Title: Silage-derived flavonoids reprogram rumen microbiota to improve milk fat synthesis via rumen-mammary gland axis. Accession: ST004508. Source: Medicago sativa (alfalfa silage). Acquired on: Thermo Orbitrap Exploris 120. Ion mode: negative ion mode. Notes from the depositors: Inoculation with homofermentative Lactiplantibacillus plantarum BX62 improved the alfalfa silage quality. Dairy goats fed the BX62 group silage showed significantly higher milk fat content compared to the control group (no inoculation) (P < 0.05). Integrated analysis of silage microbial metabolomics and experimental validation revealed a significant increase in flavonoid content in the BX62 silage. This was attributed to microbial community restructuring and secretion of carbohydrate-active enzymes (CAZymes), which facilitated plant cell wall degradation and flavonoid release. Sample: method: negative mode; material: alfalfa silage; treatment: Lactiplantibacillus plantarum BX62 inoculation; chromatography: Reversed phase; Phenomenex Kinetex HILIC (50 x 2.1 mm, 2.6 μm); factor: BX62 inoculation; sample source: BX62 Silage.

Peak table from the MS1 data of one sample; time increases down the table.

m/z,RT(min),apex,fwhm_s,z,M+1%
583.4196,4.15,1.6e6,3,-,-
725.4461,4.15,1.3e6,3,1,54
424.3052,4.15,1.2e6,4,-,-
473.2165,4.15,1.2e6,3,-,-
483.2400,4.15,1.0e6,5,-,-
549.3781,4.16,6.1e6,4,1,35
72.6036,4.16,4.3e6,3,-,-
412.2040,4.16,4.3e6,5,-,-
376.2113,4.16,4.2e6,3,-,-
267.1591,4.16,3.5e6,3,1,16
505.2350,4.16,2.7e6,5,2,57
499.2524,4.16,2.2e6,11,-,-
425.2894,4.16,2.0e6,6,1,23
72.7151,4.16,1.6e6,3,-,-
658.3987,4.16,1.6e6,3,2,70
167.1070,4.16,1.5e6,3,-,-
896.4436,4.16,1.4e6,3,2,113
335.2212,4.16,1.1e6,5,-,-
295.1903,4.16,4.8e6,3,1,19
489.3571,4.16,3.5e6,4,1,32
135.0082,4.16,1.8e6,3,-,-
439.2683,4.16,1.7e6,5,-,-
493.1490,4.16,1.0e6,6,-,-
521.2468,4.17,2.4e6,9,-,-
395.1365,4.17,1.0e6,5,-,-
412.7053,4.17,9.9e5,5,-,-
251.1643,4.18,7.3e6,4,1,18
763.3520,4.18,5.0e6,20,1,50
339.2163,4.18,2.9e6,3,1,22
349.2135,4.18,2.7e6,5,1,22
236.1047,4.18,2.3e6,3,-,-
359.1771,4.18,2.1e6,20,-,-
823.9110,4.18,2.1e6,3,-,-
253.1434,4.18,2.0e6,3,-,-
221.1538,4.18,2.0e6,3,-,-
603.3886,4.18,1.8e6,2,1,40
271.1903,4.18,1.7e6,4,-,-
803.6012,4.18,1.7e6,4,1,61
449.2160,4.18,1.4e6,3,-,-
501.0693,4.18,1.3e6,5,-,-
